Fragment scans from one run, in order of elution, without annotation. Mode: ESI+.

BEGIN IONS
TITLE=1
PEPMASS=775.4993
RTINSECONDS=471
398.2552 635
399.2667 999
400.2814 567
END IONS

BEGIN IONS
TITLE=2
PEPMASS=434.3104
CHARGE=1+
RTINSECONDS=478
90.9227 31
109.8835 36
174.2176 36
218.9929 34
238.8416 31
275.8146 30
338.7840 31
362.6586 31
376.2591 999
377.1022 31
434.3125 412
END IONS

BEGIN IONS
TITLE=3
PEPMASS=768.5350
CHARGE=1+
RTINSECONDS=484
189.9732 25
334.3803 28
376.3786 815
392.3474 56
393.3522 999
404.8756 49
557.5291 50
583.2816 43
609.0003 23
626.0018 65
634.6844 37
639.5775 30
647.1884 25
653.5247 23
656.5423 26
670.3997 122
681.0864 34
697.2682 30
705.1444 83
724.0829 51
730.2745 36
748.9888 82
750.0394 318
751.5780 615
760.2512 44
END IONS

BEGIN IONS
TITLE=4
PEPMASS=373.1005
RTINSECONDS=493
105.0430 48
140.1337 46
151.1337 47
183.0117 51
187.2067 122
208.2133 40
261.3078 45
263.1493 68
271.2423 54
273.2593 45
283.3457 64
284.2896 120
287.3568 44
289.2643 48
309.2260 65
313.2064 243
315.3934 101
327.3053 138
329.6923 52
335.3767 304
337.3600 172
338.2389 42
341.3049 84
355.2692 999
356.2507 292
357.1542 87
364.8470 45
371.1111 41
END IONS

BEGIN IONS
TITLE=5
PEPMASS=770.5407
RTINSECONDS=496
378.4158 240
394.3023 242
395.2278 481
396.8655 97
403.2236 168
435.1542 171
438.4996 78
465.3478 186
466.5597 149
486.3226 128
495.1107 79
510.1693 118
559.2773 212
587.5394 83
624.1760 82
673.7075 149
686.4320 117
688.7498 173
689.5070 115
691.0281 146
694.9392 142
710.9240 296
718.6738 102
727.2522 121
733.9858 175
739.2766 191
752.4777 498
753.6134 999
END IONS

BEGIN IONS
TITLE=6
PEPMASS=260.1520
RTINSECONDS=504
175.0864 5
176.0945 15
177.0784 9
245.1285 134
260.1503 999
END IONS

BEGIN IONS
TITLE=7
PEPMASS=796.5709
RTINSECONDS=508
337.2421 209
349.1888 197
375.1696 221
398.2791 368
409.3315 252
420.4008 223
532.5036 220
603.0100 305
611.5665 600
616.4321 230
625.2278 204
660.6124 310
662.8785 315
678.3661 201
685.2180 468
690.5270 274
698.4218 285
709.6595 321
711.7226 524
721.1258 326
737.1937 508
752.3262 223
760.8768 458
761.6498 325
765.8517 263
766.9006 372
778.3834 946
779.6484 999
END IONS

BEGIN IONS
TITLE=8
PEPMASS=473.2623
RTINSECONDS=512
94.9828 139
97.0758 917
138.9682 115
221.1048 136
302.7908 125
303.1511 121
374.2437 999
374.3859 115
375.8081 120
376.2558 174
376.3615 111
417.2186 220
463.1648 112
END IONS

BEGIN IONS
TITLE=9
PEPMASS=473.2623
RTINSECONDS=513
185.1401 70
283.1609 115
318.1532 92
341.3188 288
355.3886 117
357.0464 188
374.3521 999
376.3731 167
379.4181 87
385.4428 75
387.8664 126
397.4721 100
399.3849 107
400.4092 148
411.9980 101
413.2676 324
414.3769 304
415.4414 284
417.2921 367
428.3671 72
430.3717 96
435.4769 115
437.6621 113
455.2113 818
456.2592 676
458.8275 107
464.0031 86
465.0901 345
END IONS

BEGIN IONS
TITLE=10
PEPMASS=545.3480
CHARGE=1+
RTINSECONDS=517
155.9996 167
170.1366 327
247.2531 158
287.3008 136
376.3986 413
377.3048 187
393.4387 122
413.4830 585
417.2808 134
427.4339 141
429.3551 261
433.4362 169
457.3815 182
463.0786 147
467.4655 138
468.7443 127
469.4992 322
471.4688 663
478.9748 170
485.3578 999
486.2005 226
487.4001 331
504.3151 153
509.3055 226
510.3597 164
513.4001 224
527.3591 799
528.5093 323
END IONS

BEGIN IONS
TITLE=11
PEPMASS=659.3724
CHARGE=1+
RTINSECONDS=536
295.2174 133
315.1295 148
364.2531 82
371.1754 172
415.3555 88
476.6819 135
488.2035 999
519.2140 86
520.1298 379
527.3658 142
530.3094 138
539.2863 104
547.5187 532
557.1724 112
573.7509 83
574.5587 121
575.2070 102
579.7308 89
583.3743 156
584.4114 148
585.4952 109
599.7147 293
601.0751 404
618.2673 99
623.1893 178
627.4929 157
641.4634 753
642.5763 461
END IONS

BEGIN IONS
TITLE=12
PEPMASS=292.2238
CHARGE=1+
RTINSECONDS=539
149.1898 24
156.1299 40
159.1252 32
163.1342 30
166.1087 38
170.1870 59
173.0285 20
180.1779 28
208.1794 41
209.2209 34
210.1530 61
219.2523 21
220.1947 40
222.2156 23
239.2322 56
246.2998 36
250.2505 25
257.2211 208
260.2383 69
273.2494 29
274.3261 453
275.2663 999
END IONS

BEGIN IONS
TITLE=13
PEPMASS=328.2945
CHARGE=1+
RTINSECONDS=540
105.0332 446
106.0363 207
149.0594 353
150.0616 154
152.1429 86
153.0849 89
176.0607 125
179.1040 686
180.1082 515
181.1339 107
194.1222 144
205.0862 514
206.0894 999
226.8884 141
240.1650 319
269.2522 98
310.1530 553
END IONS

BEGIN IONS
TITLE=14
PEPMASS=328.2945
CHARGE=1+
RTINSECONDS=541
104.9826 53
149.1233 115
150.0716 46
170.2124 81
175.0411 48
179.1813 111
180.1134 142
205.1112 268
206.0602 168
239.2399 166
240.1696 301
250.1660 52
251.0993 205
252.0593 93
253.0080 264
256.2297 64
268.1151 117
272.2770 68
283.2611 79
284.2786 77
285.1041 58
290.3116 72
292.2677 144
293.2012 125
296.3093 76
310.3116 999
311.2076 672
328.2992 120
END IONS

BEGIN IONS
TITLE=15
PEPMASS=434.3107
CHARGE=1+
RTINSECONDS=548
97.0540 37
108.8910 37
130.0359 49
147.1166 91
151.1191 42
187.2015 37
233.2726 44
244.9973 184
300.1088 50
301.8147 48
312.1427 39
321.0258 66
323.0402 43
350.2411 165
375.2470 68
376.2583 999
377.0881 97
416.2899 204
434.3117 375
END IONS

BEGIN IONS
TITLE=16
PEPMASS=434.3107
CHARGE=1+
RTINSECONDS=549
210.9876 39
245.0844 83
246.0896 37
294.3072 36
300.2763 39
301.3756 41
306.3304 40
315.9420 46
321.0506 132
322.1554 98
322.9686 141
324.9882 98
332.1705 40
345.2597 63
350.2677 45
356.2805 37
374.1551 77
376.4072 912
377.4553 136
378.2027 243
379.1649 37
389.3841 89
390.3357 51
398.4135 39
399.3447 42
416.2818 999
417.4306 217
425.2491 113
END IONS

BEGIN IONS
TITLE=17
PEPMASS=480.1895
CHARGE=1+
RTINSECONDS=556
121.1115 48
136.1213 47
152.1820 54
163.0511 74
164.1035 57
164.9205 80
179.0463 88
181.0257 147
313.1203 172
314.1219 133
351.0361 121
369.1810 326
370.1855 427
393.2956 58
398.2397 128
407.1013 999
423.1323 423
424.1342 483
463.1673 254
END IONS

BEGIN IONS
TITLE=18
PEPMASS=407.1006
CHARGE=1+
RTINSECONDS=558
304.1435 42
305.1937 21
306.1836 184
307.1741 68
322.1722 21
351.0511 644
352.0380 22
389.2979 72
390.3043 999
END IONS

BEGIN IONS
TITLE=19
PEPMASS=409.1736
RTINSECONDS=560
123.1214 52
140.0096 133
205.1228 60
207.1751 57
255.2491 54
279.2610 85
289.3159 57
307.2717 108
308.2500 111
309.2761 110
321.2307 61
327.3232 300
335.3915 70
336.2447 72
349.3430 200
351.2639 168
352.1477 351
353.1096 202
363.3309 85
365.3824 71
373.4138 162
374.3693 174
377.3456 121
390.2922 147
391.3591 999
392.3235 850
393.4642 143
394.3484 591
END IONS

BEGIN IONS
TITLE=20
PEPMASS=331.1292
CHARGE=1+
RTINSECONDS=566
83.0425 82
101.0595 37
149.0464 54
174.9508 740
180.9568 77
209.0634 60
227.0034 88
231.0044 378
232.1234 21
247.2009 20
253.0225 81
254.9029 51
270.1386 33
271.1611 82
273.0947 22
274.2056 34
275.0412 999
285.2491 35
290.1003 35
295.3296 28
299.2282 28
303.3022 25
312.2943 22
313.1704 260
314.0692 33
END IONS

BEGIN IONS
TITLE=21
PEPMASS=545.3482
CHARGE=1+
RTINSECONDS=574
239.2442 177
297.1129 114
305.1324 147
309.1704 129
376.2423 117
385.2305 122
404.2725 193
413.3031 449
432.3260 152
445.0111 198
446.2474 580
447.2326 179
451.4518 202
458.3438 129
463.3810 192
469.3865 920
471.4314 621
485.3789 999
487.4475 763
499.3514 109
500.9416 291
509.2839 239
510.2470 122
511.3256 505
512.4106 180
513.5078 114
527.3409 972
528.2378 593
END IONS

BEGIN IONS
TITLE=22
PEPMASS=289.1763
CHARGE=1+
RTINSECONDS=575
85.0798 35
88.0804 47
105.9627 153
107.0627 41
145.0952 110
147.1567 35
148.9987 50
159.0858 32
163.1494 83
165.1295 22
167.1291 36
175.1197 29
191.1564 36
197.1413 21
201.2034 27
215.1773 71
219.2097 44
227.2159 93
229.1429 60
231.1660 28
243.2870 89
247.2105 33
253.2254 111
261.1744 80
270.2340 53
271.2010 999
272.1314 21
END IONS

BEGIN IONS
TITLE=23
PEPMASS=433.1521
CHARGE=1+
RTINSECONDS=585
158.9967 32
187.0334 22
215.0854 104
222.9895 113
226.9438 24
244.9514 137
271.1629 31
279.0533 300
321.0022 362
335.1661 124
377.0752 999
387.1845 25
388.2289 38
415.2639 30
END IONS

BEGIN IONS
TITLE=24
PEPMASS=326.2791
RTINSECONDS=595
105.0826 248
149.0475 119
167.2107 67
175.1089 59
183.1506 49
205.1577 148
206.2497 55
226.2247 83
239.2179 56
241.1022 42
249.1239 985
249.9489 37
251.0397 328
253.2936 76
266.1383 90
267.1589 69
268.3094 43
269.1691 38
270.2745 41
273.3404 45
280.0388 160
290.2697 118
291.2990 102
294.2975 188
295.3484 41
298.2832 54
308.2906 999
309.1978 527
END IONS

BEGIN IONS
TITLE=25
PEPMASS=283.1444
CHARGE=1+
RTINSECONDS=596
95.0211 23
97.0112 24
122.9916 23
133.0049 27
137.0590 22
157.1000 25
167.0977 23
177.1222 44
195.2008 31
205.0556 21
209.2049 36
211.1154 93
223.1814 22
225.0587 29
227.0326 357
229.1783 33
233.1512 44
237.2659 94
241.2256 94
247.2372 247
248.2198 121
251.2006 33
264.2780 32
265.2051 999
266.2805 232
END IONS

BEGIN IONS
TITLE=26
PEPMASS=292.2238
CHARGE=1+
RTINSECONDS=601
149.1030 72
156.0441 86
159.1124 47
166.0862 79
170.0641 139
180.1320 25
184.1758 30
194.1928 25
198.1541 23
208.2559 24
233.1902 24
236.2206 25
239.1985 59
247.2349 22
250.2885 26
257.2063 282
263.9221 62
274.2498 442
275.2310 999
END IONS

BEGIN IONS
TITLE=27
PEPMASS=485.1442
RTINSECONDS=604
217.0723 87
255.1981 87
279.2856 66
295.2644 203
300.2489 70
345.2171 126
353.3416 89
365.3683 70
366.8107 170
371.4479 64
383.4234 76
391.1849 78
397.4219 68
400.7574 109
410.1364 101
411.4603 93
425.4440 805
426.8436 155
427.4946 311
439.2906 122
441.4622 65
443.1632 77
450.3449 146
451.4455 75
466.3935 179
467.4453 999
468.4150 452
477.2773 136
END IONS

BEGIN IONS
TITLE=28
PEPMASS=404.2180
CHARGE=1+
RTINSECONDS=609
100.1129 474
149.0726 449
233.1182 999
247.8932 570
313.8709 449
318.1881 533
321.1525 455
376.2599 513
END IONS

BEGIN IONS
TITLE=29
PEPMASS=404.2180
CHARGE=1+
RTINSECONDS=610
100.0672 79
154.1647 80
233.2391 103
240.2054 83
269.9353 89
287.1479 192
302.2340 138
305.2319 181
320.2142 145
326.2647 114
330.3064 196
332.2368 404
333.0370 122
340.9746 134
344.2716 181
345.3575 135
346.1736 120
348.1577 62
349.1123 95
358.2651 116
362.2260 74
363.0790 108
369.3503 158
376.3372 458
385.2979 153
386.3242 999
387.1942 485
389.2387 72
END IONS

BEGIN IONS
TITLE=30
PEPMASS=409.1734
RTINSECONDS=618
179.0850 37
277.2459 29
279.1074 30
295.3019 26
307.2459 27
308.1609 24
311.2872 32
321.3137 27
323.2079 25
331.2584 51
335.2630 41
336.2220 34
339.2975 37
349.1488 117
351.2094 74
352.1855 24
356.3600 62
357.4368 52
363.2955 71
373.3185 70
374.3236 450
375.1730 33
377.2084 71
379.7671 27
390.2867 81
391.3953 999
392.3762 489
400.9941 41
END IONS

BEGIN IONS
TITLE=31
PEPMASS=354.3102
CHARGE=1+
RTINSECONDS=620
103.0456 999
163.1944 20
175.0870 693
232.1187 54
267.0545 85
285.2308 41
294.2242 70
295.2918 48
296.3054 58
297.3466 36
298.2544 37
308.2697 67
310.2002 21
311.2391 42
312.2222 27
316.3601 21
318.3570 47
322.3190 21
336.4009 360
337.3405 383
339.3520 24
END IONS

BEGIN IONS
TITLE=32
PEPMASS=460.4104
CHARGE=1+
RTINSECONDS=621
111.0481 7
115.0751 10
128.9547 10
140.1432 312
164.9226 7
209.1507 14
235.1661 9
321.2755 178
347.2901 61
348.2865 196
349.0626 13
353.1904 10
404.2043 10
405.1220 99
460.4112 999
END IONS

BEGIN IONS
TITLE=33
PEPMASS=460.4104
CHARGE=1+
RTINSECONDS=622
140.1396 70
321.3455 180
347.3636 38
348.2792 628
349.3145 56
405.1340 999
442.3375 58
443.3665 71
END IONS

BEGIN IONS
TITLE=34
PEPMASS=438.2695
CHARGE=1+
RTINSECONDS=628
157.1787 36
210.1867 55
251.2657 37
291.1917 41
296.3650 36
299.1181 35
308.1960 301
309.1998 612
337.1848 40
375.2476 467
392.2549 114
393.2571 999
403.8971 37
434.4832 39
438.2707 75
END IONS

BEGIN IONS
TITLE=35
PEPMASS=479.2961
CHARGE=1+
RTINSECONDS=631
195.0158 36
321.3123 30
333.3484 32
347.3191 30
356.3484 37
359.2302 45
392.2780 999
393.3661 31
397.0656 29
401.3812 28
402.3919 198
403.3088 34
405.2895 31
417.4982 54
419.3659 112
421.4869 280
423.1202 272
433.2068 62
434.3233 273
435.3938 38
436.2811 30
444.4381 63
447.3607 48
451.3540 36
454.1975 29
461.2541 515
462.3344 285
463.3826 34
END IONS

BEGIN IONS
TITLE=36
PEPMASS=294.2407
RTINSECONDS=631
99.0802 22
107.0852 20
109.1009 20
121.1011 33
125.0960 14
133.1014 20
135.1167 40
137.0958 22
141.1274 16
145.1013 15
147.1165 15
149.1327 24
151.1119 37
161.1322 49
163.1122 17
165.1274 18
175.1484 22
179.1430 99
193.1585 58
196.1694 45
221.1908 21
231.2113 21
241.1950 38
249.2206 37
259.2056 99
276.2323 48
277.2160 569
294.2406 999
END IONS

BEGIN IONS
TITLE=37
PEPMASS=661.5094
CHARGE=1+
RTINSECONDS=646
474.4971 182
522.4548 999
549.4783 75
587.6076 48
643.6004 647
END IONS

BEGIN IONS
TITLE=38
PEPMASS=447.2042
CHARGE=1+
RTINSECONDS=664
140.9988 58
289.1168 69
297.1426 32
300.2559 30
307.3021 47
335.2108 28
353.2379 643
354.2298 37
391.1801 999
392.2516 33
429.3952 56
430.3487 29
431.1988 26
END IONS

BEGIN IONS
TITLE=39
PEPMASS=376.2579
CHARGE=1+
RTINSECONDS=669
151.1175 63
209.0842 134
210.1689 54
259.2195 58
274.1497 155
275.2415 200
291.2259 260
292.2448 397
293.1810 999
294.2033 154
302.1759 407
303.1816 58
306.2424 196
316.1944 127
317.1681 98
318.2311 393
319.1699 122
320.1326 321
321.1320 45
341.2744 70
358.2330 888
359.2275 263
END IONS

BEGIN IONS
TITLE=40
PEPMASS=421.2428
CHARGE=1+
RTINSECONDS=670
235.1183 38
236.1260 26
291.1936 330
337.1849 21
375.2508 138
376.2587 999
END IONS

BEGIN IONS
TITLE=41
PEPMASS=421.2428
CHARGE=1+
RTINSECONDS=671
319.1891 999
320.1854 24
337.1927 190
375.2589 68
376.3150 246
403.3942 36
END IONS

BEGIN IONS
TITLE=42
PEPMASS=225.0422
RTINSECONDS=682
83.1122 33
95.1013 65
105.0118 315
109.1376 54
113.0592 51
121.0658 21
123.0929 81
124.0542 28
133.1213 32
136.9689 41
141.0584 45
149.1489 36
165.0659 57
169.0695 54
179.1166 62
181.1449 28
183.1299 39
184.1079 38
189.1701 76
193.1760 30
197.1393 64
206.1294 56
207.1610 937
208.1338 122
209.0126 999
210.9910 207
END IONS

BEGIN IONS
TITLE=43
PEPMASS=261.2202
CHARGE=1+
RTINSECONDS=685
121.0348 62
131.0180 21
133.0006 23
135.0146 97
145.0293 39
147.0080 54
149.0593 135
153.0592 35
159.0516 41
161.0452 65
163.0818 184
173.0835 70
175.1232 38
177.1014 84
187.0603 58
201.1121 32
215.1231 32
233.1476 64
243.1896 999
END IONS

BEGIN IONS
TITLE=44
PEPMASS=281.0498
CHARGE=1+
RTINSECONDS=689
123.0990 31
149.0569 22
151.1087 24
156.0693 24
163.0866 21
165.0979 30
170.1774 26
179.1529 29
184.1857 29
198.2124 23
224.2224 23
245.2336 380
246.2200 137
262.3259 68
263.2187 999
264.2209 349
END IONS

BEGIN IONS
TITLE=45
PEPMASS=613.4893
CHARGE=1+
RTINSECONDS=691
318.2182 999
355.1369 120
356.2786 121
357.0628 149
358.1008 158
371.2040 77
458.4148 89
474.5029 130
481.4739 73
484.4841 88
495.9191 78
496.9652 112
499.1382 79
509.2550 96
525.7488 178
527.4610 90
528.3581 80
553.3403 207
554.5306 280
555.3738 130
556.3025 97
570.3049 81
577.2027 126
578.4397 147
595.3735 419
596.2901 839
601.4985 73
604.2609 100
END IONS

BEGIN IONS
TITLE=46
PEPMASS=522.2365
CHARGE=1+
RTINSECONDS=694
197.0014 24
318.3029 43
337.2655 224
339.9009 25
377.3810 21
392.3964 25
394.2756 22
446.5057 26
449.1945 999
462.1686 120
463.5278 23
464.3925 24
466.2183 150
467.2211 24
477.4203 31
478.4817 29
503.6592 141
504.4390 397
505.2808 368
END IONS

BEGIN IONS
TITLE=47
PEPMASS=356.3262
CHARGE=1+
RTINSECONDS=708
149.0599 116
175.0819 80
177.0723 62
181.0424 70
188.9994 94
190.1812 56
221.0675 60
223.1818 52
234.1284 72
240.2019 98
253.1306 77
256.1625 264
267.7384 59
269.0272 58
271.2176 50
280.2527 59
286.0270 86
296.2694 131
297.2658 68
298.3286 71
300.1486 159
311.3740 88
318.3396 241
320.3675 100
322.8983 54
324.2162 177
338.3731 999
339.2544 222
END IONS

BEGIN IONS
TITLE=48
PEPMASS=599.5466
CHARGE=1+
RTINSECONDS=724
140.0335 54
348.3211 49
374.4038 21
460.4723 683
461.5573 82
486.5178 106
487.4789 999
488.4736 115
541.3255 22
543.3459 49
581.2758 28
END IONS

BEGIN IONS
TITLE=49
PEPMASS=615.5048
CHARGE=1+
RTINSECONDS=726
286.9840 202
318.2890 200
320.3898 264
392.2992 209
401.7587 129
435.2630 500
436.2807 235
449.3870 212
475.6640 157
484.1152 127
486.5258 213
487.5384 263
501.7540 343
503.4555 585
504.5217 294
518.5291 219
529.3482 186
539.3904 158
540.0796 127
555.5452 352
556.6060 228
559.3600 126
570.6125 170
572.5228 170
597.4325 999
598.5289 989
599.4807 357
606.9534 311
END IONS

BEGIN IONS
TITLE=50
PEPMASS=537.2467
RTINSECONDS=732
147.0654 82
147.0803 157
149.0446 164
181.0263 134
194.2136 70
196.9612 78
245.8943 81
263.9000 107
273.7573 74
281.0515 310
282.0517 235
299.0601 136
300.0613 250
304.9043 372
322.9138 387
327.9597 115
333.8997 84
334.2949 67
345.9695 75
355.7269 72
360.8382 206
369.1818 999
376.8297 72
416.0333 150
419.8515 961
447.1700 105
478.8642 674
489.2892 77
END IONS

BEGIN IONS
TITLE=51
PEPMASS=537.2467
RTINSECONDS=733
281.1129 53
282.1049 27
369.1911 33
392.3818 22
403.2003 54
419.9313 20
435.9427 23
479.2125 999
504.2409 60
518.7968 36
519.5210 100
520.2261 163
END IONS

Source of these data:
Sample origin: Homo sapiens
Acquired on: LTQ Orbitrap Velos
This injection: treatment: icMERS-CoV infection; time: 7 hours; method: lipidomics, positive mode; material: Calu-3 2B4 cells
Data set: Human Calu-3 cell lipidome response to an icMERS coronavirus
